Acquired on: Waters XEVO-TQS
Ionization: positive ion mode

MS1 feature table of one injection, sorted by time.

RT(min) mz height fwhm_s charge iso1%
17.32 263.073 4.9e6 41 - -
17.32 275.810 4.7e6 47 - -
17.37 121.622 8.2e6 123 - -
17.37 181.851 7.2e6 168 - -
17.37 347.048 6.7e6 63 - -
17.37 181.915 6.3e6 111 - -
17.37 261.025 6.1e6 25 - -
17.37 289.891 6.0e6 79 - -
17.37 347.112 5.8e6 63 - -
17.37 280.995 5.7e6 51 - -
17.37 346.664 5.5e6 44 - -
17.37 277.858 5.2e6 32 - -
17.37 286.691 4.9e6 16 - -
17.37 314.021 4.9e6 142 - -
17.37 276.066 4.8e6 73 - -
17.37 279.778 4.8e6 35 - -
17.37 260.641 4.6e6 41 - -
17.37 167.065 4.2e6 32 - -
17.42 312.421 8.6e6 174 - -
17.42 346.344 7.9e6 89 - -
17.42 155.032 7.9e6 335 - -
17.42 155.096 7.7e6 376 - -
17.42 312.869 6.9e6 212 - -
17.42 274.466 5.7e6 82 - -
17.42 295.204 5.0e6 123 - -
17.42 272.994 4.7e6 51 - -
17.48 154.968 8.0e6 161 - -
17.48 184.795 5.5e6 35 - -
17.48 294.820 5.2e6 158 - -
17.48 294.884 4.9e6 180 - -
17.48 313.829 4.8e6 120 - -
17.48 275.426 4.6e6 35 - -
17.48 166.937 4.3e6 41 - -
17.53 154.712 6.7e6 234 - -
17.53 155.224 6.6e6 206 - -
17.53 312.741 6.3e6 180 - -
17.53 290.019 5.2e6 54 - -
17.53 294.756 5.1e6 142 - -
17.53 434.927 5.1e6 25 - -
17.53 288.803 4.6e6 22 - -
17.53 246.880 4.6e6 16 - -
17.53 138.007 4.1e6 28 - -
17.58 154.904 7.7e6 301 - -
17.58 154.840 7.7e6 316 - -
17.58 122.326 7.6e6 206 - -
17.58 363.689 7.2e6 98 - -
17.58 246.752 5.9e6 25 - -
17.58 295.076 5.8e6 165 - -
17.58 184.859 5.7e6 123 - -
17.58 226.910 5.6e6 32 - -
17.58 127.190 5.4e6 44 - -
17.63 364.201 7.7e6 98 - -
17.63 313.125 6.8e6 218 - -
17.63 226.398 6.5e6 174 - -
17.63 224.990 5.3e6 19 - -
17.63 247.072 5.1e6 60 - -
17.63 246.944 4.9e6 108 - -
17.63 185.243 4.9e6 104 - -
17.63 275.618 4.6e6 28 - -
17.63 272.866 4.5e6 25 - -
17.63 138.199 4.3e6 38 - -
17.63 351.080 4.1e6 22 - -
17.63 263.009 3.9e6 38 - -
17.69 363.881 8.1e6 85 - -
17.69 184.923 5.9e6 95 - -
17.69 246.816 5.4e6 66 - -
17.69 255.968 4.9e6 22 - -
17.69 281.187 4.2e6 28 - -
17.69 294.628 4.0e6 16 - -
17.74 311.461 6.3e6 161 - -
17.74 275.938 5.3e6 73 - -
17.74 119.766 5.1e6 32 - -
17.74 226.782 4.9e6 25 - -
17.74 349.992 4.8e6 25 - -
17.74 223.902 4.5e6 54 - -
17.74 191.195 4.2e6 35 - -
17.79 228.126 6.3e6 240 - -
17.79 276.002 5.6e6 54 - -
17.79 227.102 5.3e6 161 - -
17.79 126.998 4.6e6 127 - -
17.79 399.020 4.6e6 28 - -
17.85 154.648 7.4e6 114 - -
17.85 312.549 6.0e6 164 - -
17.85 247.008 5.3e6 66 - -
17.85 227.038 5.0e6 92 - -
17.85 247.136 4.7e6 54 - -
17.90 155.160 7.8e6 108 - -
17.90 225.502 6.1e6 168 - -
17.90 350.056 5.3e6 22 - -
17.90 227.806 5.3e6 44 - -
17.90 226.846 4.8e6 76 - -
17.90 327.014 4.7e6 82 - -
17.95 312.677 6.0e6 142 - -
17.95 157.721 5.2e6 193 - -
17.95 149.272 4.7e6 16 - -
17.95 337.959 4.5e6 76 - -
17.95 126.806 4.3e6 47 - -
17.95 171.930 4.1e6 19 - -
18.00 154.584 5.8e6 117 - -
18.00 246.880 5.3e6 73 - -
18.00 171.866 5.0e6 28 - -
18.00 184.795 4.7e6 38 - -
18.00 232.927 4.5e6 44 - -
18.00 227.742 4.4e6 22 - -
18.00 139.799 3.6e6 25 - -
18.06 158.041 5.9e6 310 - -
18.06 223.966 4.8e6 38 - -
18.06 260.961 4.7e6 51 - -
18.06 296.932 4.4e6 32 - -
18.06 255.904 4.3e6 32 - -
18.06 136.279 3.8e6 22 - -
18.06 178.906 3.4e6 13 - -
18.11 126.934 5.3e6 60 - -
18.11 121.558 3.8e6 35 - -
18.16 312.933 7.6e6 196 - -
18.16 127.062 5.1e6 79 - -
18.16 313.381 4.4e6 35 - -
18.16 179.098 4.2e6 63 - -
18.16 171.802 4.1e6 41 - -
18.21 243.231 8.5e6 247 - -
18.21 227.998 5.3e6 202 - -
18.21 163.225 4.8e6 22 - -
18.21 255.968 4.6e6 25 - -
18.27 227.166 5.5e6 120 - -
18.27 226.974 5.0e6 130 - -
18.27 225.182 4.9e6 66 - -
18.27 155.288 4.7e6 89 - -
18.27 146.776 4.6e6 35 - -
18.27 146.968 4.2e6 38 - -
18.27 199.836 3.9e6 70 - -
18.32 313.893 5.5e6 92 - -
18.32 241.055 3.9e6 38 - -
18.32 309.925 3.7e6 28 - -
18.37 312.997 6.6e6 174 - -
18.37 146.712 4.1e6 28 - -
18.37 347.176 3.3e6 25 - -
18.43 313.061 7.7e6 152 - -
18.43 228.318 4.7e6 95 - -
18.43 313.765 4.0e6 32 - -
18.43 178.714 4.0e6 25 - -
18.43 192.795 3.9e6 25 - -
18.48 154.776 7.8e6 196 - -
18.48 157.849 5.5e6 304 - -
18.48 255.840 4.0e6 57 - -
18.48 171.930 3.9e6 19 - -
18.48 224.926 3.8e6 95 - -
18.48 326.886 3.7e6 25 - -
18.48 171.738 3.6e6 25 - -
18.53 242.655 8.7e6 187 - -
18.53 280.226 4.6e6 35 - -
18.53 240.863 4.1e6 13 - -
18.53 185.179 4.1e6 32 - -
18.53 167.129 4.0e6 82 - -
18.58 312.485 5.9e6 149 - -
18.58 168.025 3.9e6 32 - -
18.58 140.183 3.9e6 32 - -
18.58 240.799 3.7e6 25 - -
18.58 179.162 3.7e6 19 - -
18.58 192.987 3.5e6 19 - -
18.64 139.671 4.6e6 19 - -
18.64 162.905 4.1e6 25 - -
18.64 208.221 3.9e6 25 - -
18.69 242.591 5.7e6 193 - -
18.69 126.934 4.4e6 54 - -
18.69 198.876 4.4e6 54 - -
18.69 166.297 4.2e6 47 - -
18.69 137.687 4.1e6 32 - -
18.69 338.215 3.9e6 41 - -
18.69 256.096 3.7e6 44 - -
18.69 326.950 3.6e6 57 - -
18.74 157.977 5.9e6 240 - -
18.74 158.105 5.3e6 212 - -
18.74 180.058 4.9e6 32 - -
18.74 195.228 4.5e6 28 - -
18.74 139.927 4.5e6 60 - -
18.74 337.895 4.2e6 47 - -
18.74 227.230 4.1e6 28 - -
18.74 138.967 3.7e6 44 - -
18.74 337.255 3.6e6 28 - -
18.74 110.037 3.4e6 35 - -
18.79 228.190 5.2e6 221 - -
18.79 167.001 4.8e6 38 - -
18.79 281.058 4.2e6 38 - -
18.79 202.076 3.5e6 25 - -
18.85 225.054 4.6e6 85 - -
18.85 181.787 4.6e6 79 - -
18.85 109.013 4.0e6 38 - -
18.85 172.186 3.8e6 41 - -
18.85 193.115 3.7e6 22 - -
18.85 158.297 3.6e6 19 - -
18.85 338.151 3.6e6 51 - -
18.85 208.029 3.1e6 35 - -
18.90 294.692 5.1e6 54 - -
18.90 139.863 5.0e6 82 - -
18.90 228.254 4.1e6 117 - -
18.90 246.752 3.9e6 28 - -
18.90 166.937 3.8e6 89 - -
18.90 164.953 3.5e6 32 - -
18.90 255.968 3.4e6 13 - -
18.90 162.777 3.3e6 16 - -
